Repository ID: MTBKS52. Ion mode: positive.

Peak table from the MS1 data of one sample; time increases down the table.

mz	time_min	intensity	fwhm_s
686.645	15.03	7.1e0	5
592.597	15.04	2.2e1	4
536.523	15.04	2.1e1	5
618.603	15.04	1.5e1	6
111.830	15.04	8.6e0	5
306.896	15.04	6.1e0	3
453.791	15.05	3.4e1	5
140.957	15.05	2.2e1	5
564.548	15.05	1.8e1	4
304.892	15.05	8.1e0	4
582.578	15.05	7.9e0	5
484.487	15.07	1.6e1	4
594.603	15.07	1.5e1	7
111.780	15.07	1.3e1	7
492.460	15.07	1.3e1	7
101.968	15.07	1.1e1	5
240.885	15.07	1.1e1	5
119.965	15.07	5.1e0	4
548.525	15.08	1.8e1	6
109.520	15.08	1.4e1	8
542.555	15.08	1.0e1	5
245.881	15.09	4.1e1	4
163.995	15.09	1.6e1	4
183.964	15.09	1.5e1	4
508.484	15.09	1.6e1	5
112.088	15.09	1.4e1	5
341.910	15.09	9.1e0	4
550.533	15.10	2.1e1	3
354.937	15.10	1.5e1	5
112.970	15.10	1.5e1	5
470.475	15.10	1.0e1	5
159.979	15.10	8.5e0	4
112.316	15.10	6.1e0	4
658.616	15.10	5.1e0	4
552.540	15.11	2.3e1	7
496.490	15.11	1.9e1	6
103.955	15.11	1.9e1	7
574.534	15.11	1.3e1	3
579.583	15.11	9.6e0	5
142.994	15.12	4.1e1	19
